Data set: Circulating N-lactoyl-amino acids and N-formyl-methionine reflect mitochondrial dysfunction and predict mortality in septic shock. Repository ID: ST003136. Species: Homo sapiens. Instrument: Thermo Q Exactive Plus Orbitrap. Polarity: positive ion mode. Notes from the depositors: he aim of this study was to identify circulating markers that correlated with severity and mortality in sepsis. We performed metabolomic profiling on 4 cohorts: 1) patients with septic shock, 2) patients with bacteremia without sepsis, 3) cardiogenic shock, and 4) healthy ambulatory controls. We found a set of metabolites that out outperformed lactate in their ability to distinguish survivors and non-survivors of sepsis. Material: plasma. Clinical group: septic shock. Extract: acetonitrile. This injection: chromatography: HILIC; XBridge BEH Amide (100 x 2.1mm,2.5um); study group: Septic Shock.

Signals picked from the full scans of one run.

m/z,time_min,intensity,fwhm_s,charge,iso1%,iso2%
72.081,1.43,5.7e5,5,-,-,-
185.115,1.44,9.7e5,3,-,-,-
254.009,1.44,9.2e5,3,-,-,-
149.023,1.44,6.3e5,6,-,-,-
248.022,1.44,4.3e5,5,-,-,-
223.169,1.44,3.9e5,5,-,-,-
149.060,1.44,3.7e5,7,-,-,-
253.216,1.44,2.9e5,5,-,-,-
433.331,1.44,2.8e5,5,-,-,-
134.060,1.44,1.9e5,12,-,-,-
315.134,1.46,1.2e6,5,-,-,-
172.133,1.46,1.1e6,5,-,-,-
207.159,1.46,9.6e5,5,-,-,-
273.054,1.46,9.5e5,5,-,-,-
299.258,1.46,8.4e5,5,-,-,-
216.196,1.46,7.9e5,5,-,-,-
228.196,1.46,7.3e5,5,-,-,-
198.128,1.46,7.1e5,5,-,-,-
297.242,1.46,6.9e5,5,-,-,-
263.237,1.46,6.8e5,5,-,-,-
577.482,1.46,4.8e5,5,-,-,-
295.227,1.46,4.6e5,5,-,-,-
142.123,1.46,4.6e5,5,-,-,-
575.467,1.46,4.5e5,5,-,-,-
227.164,1.46,3.5e5,7,-,-,-
118.065,1.46,3.3e5,6,-,-,-
191.164,1.46,3.3e5,3,-,-,-
612.520,1.46,3.2e5,7,-,-,-
404.337,1.46,3.0e5,5,-,-,-
130.086,1.46,2.8e5,5,-,-,-
183.102,1.46,2.7e5,6,-,-,-
131.107,1.46,2.2e5,7,-,-,-
844.620,1.46,2.0e5,5,-,-,-
128.107,1.46,1.9e5,6,-,-,-
209.154,1.46,1.8e5,8,-,-,-
169.097,1.46,1.8e5,6,-,-,-
199.001,1.46,1.7e5,6,-,-,-
886.627,1.46,1.6e5,5,-,-,-
334.295,1.46,1.2e5,5,-,-,-
122.096,1.46,9.6e4,7,-,-,-
790.575,1.48,1.2e6,6,1,55,-
149.117,1.48,8.7e5,6,-,-,-
830.568,1.48,8.3e5,5,1,45,-
816.590,1.48,5.4e5,5,-,-,-
87.397,1.48,5.3e5,5,-,-,-
448.363,1.48,4.9e5,6,-,-,-
73.065,1.48,4.7e5,6,-,-,-
876.682,1.48,4.5e5,12,1,55,-
646.788,1.48,4.4e5,7,-,-,-
279.065,1.48,4.1e5,6,-,-,-
858.599,1.48,3.9e5,5,-,-,-
764.558,1.48,3.9e5,5,-,-,-
98.984,1.48,3.7e5,5,-,-,-
846.638,1.48,3.5e5,8,-,-,-
325.248,1.48,3.3e5,7,-,-,-
631.779,1.48,2.8e5,6,3,120,-
860.616,1.48,2.7e5,6,-,-,-
784.229,1.48,2.4e5,5,-,-,-
874.667,1.48,2.4e5,8,-,-,-
251.185,1.48,2.4e5,7,-,-,-
872.652,1.48,2.4e5,5,-,-,-
939.153,1.48,2.1e5,7,-,-,-
907.634,1.48,1.2e5,6,-,-,-
804.554,1.50,9.6e5,5,1,49,-
90.176,1.50,8.9e5,6,-,-,-
89.952,1.50,7.1e5,6,-,-,-
848.652,1.50,6.0e5,8,1,70,-
820.583,1.50,5.1e5,5,1,58,-
750.544,1.50,4.8e5,6,1,47,-
84.282,1.50,4.8e5,6,-,-,-
850.668,1.50,4.3e5,9,1,56,-
661.129,1.50,3.8e5,8,3,149,-
492.389,1.50,3.7e5,5,-,-,-
182.081,1.50,3.5e5,8,-,-,-
205.097,1.50,3.4e5,6,-,-,-
85.173,1.50,3.3e5,5,-,-,-
536.416,1.50,2.8e5,5,-,-,-
822.598,1.50,2.7e5,9,1,73,-
85.509,1.50,2.3e5,5,-,-,-
92.843,1.50,2.3e5,6,-,-,-
862.632,1.50,2.3e5,6,-,-,-
699.487,1.50,2.2e5,7,-,-,-
776.559,1.50,2.2e5,5,-,-,-
92.955,1.50,1.9e5,6,-,-,-
84.619,1.52,1.3e6,3,-,-,-
798.597,1.52,9.2e5,7,1,43,-
84.393,1.52,6.9e5,6,-,-,-
690.480,1.52,5.1e5,5,3,70,-
675.805,1.52,5.0e5,5,3,76,-
86.726,1.52,4.9e5,5,-,-,-
752.559,1.52,4.3e5,6,-,-,-
748.527,1.52,4.0e5,5,-,-,-
341.211,1.52,3.9e5,6,-,-,-
724.526,1.52,3.8e5,7,1,44,-
86.948,1.52,3.2e5,6,-,-,-
87.172,1.52,3.1e5,5,-,-,-
87.621,1.52,2.6e5,7,-,-,-
778.573,1.52,1.6e5,7,-,-,-
90.400,1.52,1.1e5,7,-,-,-
110.060,1.54,1.1e6,7,-,-,-
768.554,1.54,9.7e5,8,1,62,-
125.000,1.54,7.7e5,10,-,-,-
764.523,1.54,7.5e5,8,1,59,-
754.538,1.54,6.8e5,7,1,64,-
84.060,1.54,5.4e5,7,-,-,-
705.156,1.54,4.9e5,6,3,96,-
720.164,1.54,4.4e5,5,-,-,-
86.096,1.54,3.6e5,13,-,-,-
184.068,1.54,3.4e5,12,-,-,-
734.508,1.54,3.1e5,3,-,-,-
153.068,1.54,1.8e5,5,-,-,-
189.890,1.54,1.7e5,8,-,-,-
740.557,1.54,1.7e5,9,-,-,-
770.567,1.56,8.5e5,7,1,52,-
740.522,1.56,6.8e5,7,1,57,-
716.559,1.56,5.9e5,7,1,61,-
189.639,1.56,5.3e5,8,2,27,-
81.505,1.56,5.1e5,7,-,-,-
766.537,1.56,5.0e5,7,1,44,-
742.537,1.56,4.8e5,8,1,44,-
211.144,1.56,4.8e5,8,-,-,-
800.614,1.56,3.6e5,10,1,49,-
878.697,1.56,3.0e5,12,-,-,-
364.305,1.56,2.2e5,5,-,-,-
85.841,1.56,2.1e5,8,-,-,-
734.841,1.56,2.0e5,5,3,160,-
431.315,1.58,1.1e6,7,1,27,-
704.523,1.58,1.0e6,6,1,50,-
720.552,1.58,8.7e5,7,1,59,-
716.522,1.58,7.7e5,7,1,41,-
193.143,1.58,6.6e5,5,-,-,-
196.085,1.58,5.1e5,5,-,-,-
84.731,1.58,4.8e5,7,-,-,-
196.144,1.58,3.9e5,7,2,32,-
169.133,1.58,3.2e5,13,-,-,-
177.112,1.58,2.9e5,7,-,-,-
357.206,1.58,2.7e5,6,-,-,-
87.622,1.58,2.6e5,9,-,-,-
778.535,1.58,2.4e5,10,-,-,-
78.502,1.58,1.9e5,5,-,-,-
363.216,1.60,1.1e6,6,-,-,-
718.537,1.60,5.8e5,7,1,46,-
547.218,1.60,5.8e5,8,1,28,-
678.506,1.60,5.7e5,6,-,-,-
298.347,1.60,5.1e5,3,-,-,-
159.101,1.60,4.7e5,6,-,-,-
615.244,1.60,4.6e5,7,-,-,-
521.420,1.60,3.5e5,7,1,34,-
329.232,1.60,3.4e5,5,-,-,-
194.139,1.60,2.9e5,6,-,-,-
223.169,1.60,2.5e5,6,-,-,-
692.559,1.60,2.0e5,6,-,-,-
130.065,1.60,1.8e5,13,-,-,-
81.728,1.60,1.4e5,6,-,-,-
852.681,1.60,1.3e5,9,-,-,-
774.563,1.62,9.9e5,5,1,50,-
785.649,1.62,9.8e5,6,1,49,-
776.579,1.62,9.5e5,5,1,38,-
207.149,1.62,9.3e5,6,-,-,-
809.649,1.62,9.0e5,5,1,36,-
647.512,1.62,8.9e5,5,1,32,-
904.590,1.62,7.9e5,5,1,63,-
77.949,1.62,6.4e5,4,-,-,-
472.217,1.62,5.6e5,4,-,-,-
454.388,1.62,5.3e5,4,-,-,-
727.574,1.62,5.2e5,5,1,70,-
256.300,1.62,4.7e5,4,-,-,-
757.621,1.62,4.6e5,6,-,-,-
783.635,1.62,4.4e5,5,-,-,-
627.534,1.62,4.1e5,5,1,52,-
78.285,1.62,3.9e5,5,-,-,-
422.326,1.62,3.7e5,5,-,-,-
619.481,1.62,3.6e5,5,-,-,-
149.023,1.62,3.4e5,59,-,-,-
807.631,1.62,3.4e5,4,-,-,-
717.588,1.62,3.4e5,5,-,-,-
414.357,1.62,3.2e5,5,-,-,-
538.482,1.62,3.0e5,5,-,-,-
661.528,1.62,2.8e5,4,-,-,-
75.059,1.62,2.8e5,5,-,-,-
715.574,1.62,2.6e5,5,-,-,-
645.495,1.62,2.1e5,6,-,-,-
755.606,1.62,1.9e5,6,-,-,-
237.148,1.62,1.9e5,7,-,-,-
165.112,1.62,1.7e5,5,-,-,-
143.107,1.62,1.7e5,6,-,-,-
225.185,1.62,1.6e5,5,-,-,-
879.702,1.62,1.5e5,14,-,-,-
797.654,1.62,1.1e5,8,-,-,-
135.101,1.64,7.7e5,12,-,-,-
157.083,1.64,6.6e5,8,-,-,-
396.311,1.64,6.4e5,5,1,22,-
816.620,1.64,6.3e5,11,1,48,-
152.128,1.64,4.8e5,7,-,-,-
117.091,1.64,4.2e5,11,-,-,-
818.637,1.64,3.8e5,7,1,43,-
72.081,1.64,2.7e5,52,-,-,-
384.310,1.64,2.3e5,5,-,-,-
386.326,1.64,2.2e5,5,-,-,-
799.667,1.64,1.8e5,6,-,-,-
